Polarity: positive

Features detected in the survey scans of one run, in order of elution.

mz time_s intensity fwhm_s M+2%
471.473 938 2.1e1 4 -
683.635 938 1.6e1 5 -
520.487 939 7.0e1 29 -
561.517 939 3.9e1 7 -
527.530 939 3.9e1 18 -
497.477 939 2.9e1 7 -
495.478 939 2.2e1 6 -
140.959 939 1.9e1 4 -
486.503 939 1.7e1 4 -
644.610 939 6.3e1 17 -
598.624 939 3.8e1 4 -
481.442 939 1.5e1 5 -
758.743 939 1.5e1 4 -
136.023 939 1.5e1 8 -
638.644 940 6.6e1 5 -
557.581 940 1.3e1 3 -
102.507 940 1.1e1 10 -
670.622 940 3.8e1 4 -
698.655 940 3.1e1 8 -
186.150 940 1.1e1 4 -
223.991 941 5.4e1 14 -
575.533 941 4.2e1 8 -
137.962 941 1.5e1 5 -
551.535 941 7.0e1 19 -
660.640 941 7.0e1 26 -
569.584 941 4.9e1 2 -
523.505 941 4.4e1 8 -
532.478 941 4.2e1 6 -
482.469 941 3.9e1 4 -
625.637 941 3.4e1 8 -
707.715 941 1.9e1 5 -
705.708 941 1.8e1 5 -
464.413 941 1.7e1 6 -
302.900 941 1.1e1 6 -
690.673 942 4.5e1 5 -
470.475 942 3.3e1 8 -
587.537 942 3.2e1 6 -
570.469 942 2.0e1 5 -
306.894 942 1.8e1 3 -
713.671 942 1.4e1 7 -
496.483 942 6.9e1 15 -
532.485 942 5.0e1 20 -
656.599 942 4.1e1 6 -
141.956 942 3.7e1 9 -
549.513 943 4.4e1 3 -
718.724 943 2.9e1 3 -
495.471 943 2.4e1 13 -
506.258 943 1.8e1 2 -
553.550 943 6.0e1 14 -
623.633 943 4.4e1 7 -
663.658 943 4.2e1 3 -
509.489 943 3.1e1 3 -
716.700 943 2.6e1 4 -
689.668 943 2.5e1 5 -
671.627 943 2.4e1 5 -
516.452 943 2.3e1 8 -
140.991 944 6.5e1 3 -
628.579 944 6.2e1 16 -
141.984 944 5.8e1 5 -
182.962 944 5.6e1 8 -
658.629 944 5.3e1 11 -
631.592 944 4.1e1 7 -
702.690 944 3.4e1 3 -
684.647 944 3.0e1 5 -
744.720 944 2.6e1 4 -
101.009 944 2.4e1 9 -
712.671 944 2.3e1 4 -
533.483 944 2.3e1 7 -
478.446 944 2.1e1 4 -
113.964 944 1.9e1 6 -
756.740 944 1.9e1 5 -
306.899 944 1.2e1 4 -
614.565 944 5.6e1 5 -
498.495 944 5.0e1 8 -
609.615 944 4.8e1 11 -
637.641 944 4.0e1 6 -
581.584 945 6.1e1 6 -
651.660 945 4.2e1 4 -
558.499 945 3.8e1 10 -
158.967 945 3.6e1 10 -
486.500 945 2.8e1 14 -
530.467 945 2.8e1 8 -
487.371 945 1.9e1 4 -
472.479 945 1.7e1 5 -
701.660 945 1.6e1 5 -
635.632 945 5.1e1 20 -
621.607 945 5.1e1 6 -
686.663 945 4.5e1 5 -
528.551 945 3.9e1 8 -
682.641 945 3.2e1 4 -
703.683 945 2.2e1 5 -
140.994 946 6.2e1 10 -
649.651 946 5.3e1 6 -
494.459 946 5.0e1 4 -
563.528 946 4.9e1 8 -
714.667 946 2.9e1 4 -
456.447 946 2.6e1 6 -
568.436 946 2.1e1 5 -
732.743 946 1.9e1 7 -
734.728 946 1.9e1 5 -
341.262 946 1.9e1 5 -
644.611 946 6.1e1 7 -
659.619 946 3.2e1 18 -
682.622 946 2.6e1 3 -
519.468 946 2.3e1 4 -
399.312 946 2.1e1 4 -
499.510 946 2.1e1 6 -
508.271 946 1.4e1 4 -
605.580 947 5.6e1 7 -
572.524 947 4.9e1 6 -
145.957 947 4.2e1 11 -
518.465 947 3.5e1 6 -
497.485 947 3.1e1 10 -
653.666 947 2.4e1 5 -
136.020 947 2.1e1 10 -
453.793 947 2.1e1 6 -
115.967 947 1.9e1 3 -
452.413 947 1.6e1 4 -
690.679 947 5.1e1 5 -
692.702 947 3.9e1 10 -
485.340 947 3.6e1 3 -
530.485 947 2.7e1 5 -
742.728 947 1.7e1 9 -
114.016 947 1.4e1 12 -
664.660 948 5.9e1 5 -
674.657 948 5.4e1 11 -
525.520 948 5.0e1 5 -
589.549 948 5.0e1 4 -
615.564 948 3.3e1 6 -
557.588 948 1.5e1 5 -
469.459 948 1.2e1 5 -
407.332 948 5.6e1 3 -
555.566 948 5.5e1 17 -
547.499 948 4.3e1 12 -
146.983 948 3.8e1 5 -
629.574 948 3.0e1 6 -
102.090 948 1.6e1 8 -
249.918 948 1.5e1 5 -
631.602 949 4.3e1 9 -
527.545 949 4.1e1 4 -
597.617 949 3.7e1 8 -
142.990 949 2.7e1 3 -
527.233 949 1.7e1 2 -
558.501 949 4.5e1 5 -
639.655 949 4.0e1 3 -
615.549 949 3.4e1 5 -
395.218 949 3.3e1 5 -
720.716 949 2.5e1 3 -
430.916 949 1.8e1 3 -
101.965 949 1.5e1 3 -
515.525 949 1.3e1 4 -
442.433 949 1.1e1 4 -
593.578 950 6.7e1 6 -
672.631 950 5.2e1 14 -
482.468 950 5.0e1 14 -
484.482 950 3.8e1 5 -
663.653 950 3.5e1 8 -
718.713 950 3.4e1 10 -
661.634 950 3.3e1 2 -
691.682 950 2.4e1 7 -
738.696 950 1.8e1 5 -
699.684 950 1.1e1 4 -
542.561 950 4.3e1 7 -
505.260 950 3.6e1 12 -
513.515 950 3.5e1 4 -
509.494 950 3.1e1 4 -
531.474 950 1.7e1 4 -
537.518 951 5.3e1 10 -
532.492 951 4.5e1 5 -
601.552 951 3.7e1 4 -
664.668 951 6.3e1 20 -
633.606 951 4.4e1 14 -
684.643 951 3.5e1 7 -
454.443 951 2.0e1 5 -
614.560 952 6.0e1 12 -
637.633 952 4.7e1 8 -
492.450 952 3.7e1 10 -
544.474 952 3.6e1 3 -
469.451 952 1.4e1 5 -
607.598 952 6.9e1 17 -
706.717 952 3.8e1 5 -
711.651 952 1.6e1 5 -
697.655 952 1.1e1 5 -
624.641 953 6.7e1 3 -
583.601 953 4.3e1 4 -
146.981 953 3.5e1 7 -
707.753 953 1.6e1 4 -
676.666 953 6.9e1 9 -
496.482 953 6.4e1 7 -
621.606 953 5.8e1 6 -
539.532 953 5.6e1 44 -
678.689 953 5.0e1 12 -
485.345 953 3.8e1 6 -
597.607 953 3.4e1 6 -
714.690 953 3.0e1 8 -
184.890 953 1.5e1 7 -
527.230 953 1.5e1 3 -
593.586 954 6.1e1 5 -
508.478 954 5.9e1 5 -
651.652 954 5.4e1 5 -
